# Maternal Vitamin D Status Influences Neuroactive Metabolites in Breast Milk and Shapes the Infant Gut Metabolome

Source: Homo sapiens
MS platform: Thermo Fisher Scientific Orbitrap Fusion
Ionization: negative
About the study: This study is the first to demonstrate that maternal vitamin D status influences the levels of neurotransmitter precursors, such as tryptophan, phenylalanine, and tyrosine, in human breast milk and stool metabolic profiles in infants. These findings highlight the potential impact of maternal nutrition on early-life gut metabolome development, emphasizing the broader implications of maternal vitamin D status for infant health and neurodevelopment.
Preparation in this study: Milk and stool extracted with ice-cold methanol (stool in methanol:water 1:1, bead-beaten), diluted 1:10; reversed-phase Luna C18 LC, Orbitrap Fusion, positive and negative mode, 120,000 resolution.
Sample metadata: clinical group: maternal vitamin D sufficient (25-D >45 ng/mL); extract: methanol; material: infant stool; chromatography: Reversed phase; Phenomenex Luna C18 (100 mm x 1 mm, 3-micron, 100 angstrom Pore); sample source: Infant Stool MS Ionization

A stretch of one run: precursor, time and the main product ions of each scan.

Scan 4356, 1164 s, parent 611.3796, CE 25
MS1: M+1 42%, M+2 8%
strong (>30%): 202.079
medium (5-30%): 202.044 202.050 202.101
weak (<5%): 202.107 202.120 202.890

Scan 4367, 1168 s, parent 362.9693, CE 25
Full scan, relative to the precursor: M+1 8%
strong (>30%): 168.989 202.079 318.980
medium (5-30%): 118.992 202.101
weak (<5%): 202.107 202.114 202.888 319.983

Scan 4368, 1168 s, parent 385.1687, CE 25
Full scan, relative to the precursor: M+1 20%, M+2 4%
strong (>30%): 202.079 385.169
medium (5-30%): 96.960 202.101
weak (<5%): 202.026 202.107 202.114

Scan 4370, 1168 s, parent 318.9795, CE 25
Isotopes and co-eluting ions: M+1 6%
strong (>30%): 118.992 168.989 202.079 318.980
medium (5-30%): 202.096 202.101
weak (<5%): 202.115

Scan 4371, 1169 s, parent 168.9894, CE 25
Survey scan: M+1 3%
strong (>30%): 168.989
weak (<5%): 58.793 61.192 64.664 70.250 107.873 112.195 121.443 133.809 139.562 163.374

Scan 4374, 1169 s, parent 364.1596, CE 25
strong (>30%): 202.079
medium (5-30%): 168.989 202.050 202.101 364.160
weak (<5%): 74.024 118.992 202.045 202.115 202.887 318.981 319.983

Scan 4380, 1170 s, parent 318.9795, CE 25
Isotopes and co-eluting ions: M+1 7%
strong (>30%): 118.992 168.989 202.079 318.980
medium (5-30%): 202.101 202.108
weak (<5%): 169.993 202.888

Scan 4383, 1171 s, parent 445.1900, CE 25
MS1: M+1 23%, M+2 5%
strong (>30%): 202.079
medium (5-30%): 202.101
weak (<5%): 202.032 202.043 202.108 202.888

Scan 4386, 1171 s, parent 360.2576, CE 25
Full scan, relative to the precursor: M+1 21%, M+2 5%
strong (>30%): 202.079
medium (5-30%): 202.043 202.101 202.108 273.226 360.258
weak (<5%): 150.938 202.888 274.229

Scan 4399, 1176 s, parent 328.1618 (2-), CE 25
strong (>30%): 202.079
medium (5-30%): 202.101 202.108 328.162
weak (<5%): 202.887

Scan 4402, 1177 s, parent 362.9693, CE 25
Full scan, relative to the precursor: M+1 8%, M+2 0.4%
strong (>30%): 168.989 202.079 318.980
medium (5-30%): 118.992 202.101 202.108 319.983
weak (<5%): 202.039 202.113

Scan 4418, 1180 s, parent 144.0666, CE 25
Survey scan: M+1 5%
strong (>30%): 144.067
medium (5-30%): 57.918 100.933

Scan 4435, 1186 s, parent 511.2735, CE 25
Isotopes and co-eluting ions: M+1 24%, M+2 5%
strong (>30%): 202.079
medium (5-30%): 202.101 227.202 452.279 511.275
weak (<5%): 96.960 202.032 202.107

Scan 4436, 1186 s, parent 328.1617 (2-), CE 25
strong (>30%): 202.079
medium (5-30%): 202.051 202.101 202.108 328.162
weak (<5%): 202.043

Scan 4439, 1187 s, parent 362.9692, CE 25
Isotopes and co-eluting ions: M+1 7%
strong (>30%): 168.989 202.079 318.980
medium (5-30%): 118.992 202.101 202.107
weak (<5%): 169.993 202.114 202.888 319.983

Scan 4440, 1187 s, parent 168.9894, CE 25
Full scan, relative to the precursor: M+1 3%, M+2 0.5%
strong (>30%): 168.989
weak (<5%): 51.029 148.162 155.068

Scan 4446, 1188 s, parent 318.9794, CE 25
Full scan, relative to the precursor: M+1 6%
strong (>30%): 118.992 168.989 202.079 318.980
medium (5-30%): 202.101
weak (<5%): 202.107

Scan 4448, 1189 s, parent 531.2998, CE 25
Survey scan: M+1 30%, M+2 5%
strong (>30%): 202.079 531.300
medium (5-30%): 202.050 202.101
weak (<5%): 202.044 202.107

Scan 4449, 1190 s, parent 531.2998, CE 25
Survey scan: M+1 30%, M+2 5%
strong (>30%): 202.079 531.300
medium (5-30%): 202.050 202.101
weak (<5%): 96.960 202.114 202.888

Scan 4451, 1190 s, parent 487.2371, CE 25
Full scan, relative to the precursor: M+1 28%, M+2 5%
strong (>30%): 202.079 487.238
medium (5-30%): 202.101 202.107
weak (<5%): 202.888

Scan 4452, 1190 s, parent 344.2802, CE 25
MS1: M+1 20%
strong (>30%): 202.079
medium (5-30%): 202.050 202.101
weak (<5%): 202.044 202.107 202.888 280.984

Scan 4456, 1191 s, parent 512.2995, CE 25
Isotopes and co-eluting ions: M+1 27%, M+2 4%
strong (>30%): 202.079
medium (5-30%): 202.050 202.101
weak (<5%): 202.038 202.108 202.113 227.202 228.205 453.282 454.284

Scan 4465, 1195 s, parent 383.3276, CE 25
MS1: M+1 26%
strong (>30%): 202.079 383.328
medium (5-30%): 202.050 202.101
weak (<5%): 124.077 145.098 202.037 202.115 202.888 257.166

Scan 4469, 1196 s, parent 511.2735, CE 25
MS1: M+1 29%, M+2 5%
strong (>30%): 202.079 511.274
medium (5-30%): 202.101 227.202 452.279
weak (<5%): 96.960 202.108 202.114

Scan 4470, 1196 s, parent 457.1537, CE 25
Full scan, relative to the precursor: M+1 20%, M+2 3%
strong (>30%): 202.079
medium (5-30%): 202.101 457.154
weak (<5%): 79.957 202.038 202.108 202.113 202.886 345.171 411.186

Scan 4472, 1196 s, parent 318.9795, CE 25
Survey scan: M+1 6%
strong (>30%): 118.992 168.989 202.079 318.980
medium (5-30%): 202.101
weak (<5%): 202.043 202.108

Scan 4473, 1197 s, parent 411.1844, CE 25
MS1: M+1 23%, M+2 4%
strong (>30%): 202.079 411.185
medium (5-30%): 96.960 202.096
weak (<5%): 202.101 202.107 202.115 202.887

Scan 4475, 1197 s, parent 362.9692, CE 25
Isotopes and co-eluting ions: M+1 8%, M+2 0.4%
strong (>30%): 168.989 202.079 318.980
medium (5-30%): 118.992 202.050 202.101
weak (<5%): 202.044 202.107 202.114 319.983

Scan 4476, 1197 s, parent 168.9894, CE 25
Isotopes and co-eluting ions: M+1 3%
strong (>30%): 168.989
weak (<5%): 52.764 52.830 55.520 56.721 73.389 82.808 83.213 83.604 90.997 103.538 103.878 132.613 154.534 167.454

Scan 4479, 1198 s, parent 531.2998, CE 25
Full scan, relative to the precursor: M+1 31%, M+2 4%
strong (>30%): 202.079
medium (5-30%): 202.044 202.101
weak (<5%): 202.107

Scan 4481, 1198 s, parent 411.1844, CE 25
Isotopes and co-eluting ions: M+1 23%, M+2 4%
strong (>30%): 202.079 411.185
medium (5-30%): 96.960 202.101
weak (<5%): 202.050 202.107 202.114

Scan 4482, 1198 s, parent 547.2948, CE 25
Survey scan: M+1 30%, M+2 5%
strong (>30%): 202.079 547.295
medium (5-30%): 202.050 202.101
weak (<5%): 202.114 202.888

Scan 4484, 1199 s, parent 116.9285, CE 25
strong (>30%): 99.925 116.928
medium (5-30%): 73.029
weak (<5%): 71.050 99.008

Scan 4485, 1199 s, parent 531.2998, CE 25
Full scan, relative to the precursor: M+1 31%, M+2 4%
strong (>30%): 202.079
medium (5-30%): 202.050 202.101
weak (<5%): 96.960 202.114 202.889

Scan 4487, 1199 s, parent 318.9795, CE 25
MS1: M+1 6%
strong (>30%): 118.992 168.989 202.079 318.980
medium (5-30%): 169.993 202.101 202.107
weak (<5%): 202.114

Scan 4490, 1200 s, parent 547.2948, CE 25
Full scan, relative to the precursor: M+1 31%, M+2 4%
strong (>30%): 202.079
medium (5-30%): 202.044 202.050 202.101
weak (<5%): 202.107 202.120 202.887

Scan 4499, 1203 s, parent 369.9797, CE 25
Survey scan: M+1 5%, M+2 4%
strong (>30%): 202.079
medium (5-30%): 202.050 202.101
weak (<5%): 202.043 202.108 202.887 218.986 282.948

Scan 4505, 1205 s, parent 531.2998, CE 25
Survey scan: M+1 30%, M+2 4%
strong (>30%): 202.079 531.300
medium (5-30%): 202.101 202.108

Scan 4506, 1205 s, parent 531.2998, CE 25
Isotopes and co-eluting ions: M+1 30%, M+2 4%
strong (>30%): 202.079 531.300
medium (5-30%): 202.043 202.051 202.101
weak (<5%): 96.960 202.108 202.888

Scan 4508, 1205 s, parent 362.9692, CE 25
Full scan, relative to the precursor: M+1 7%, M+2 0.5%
strong (>30%): 168.989 202.079 318.980
medium (5-30%): 118.992 202.096 202.101 202.107
weak (<5%): 202.114 202.888 319.983
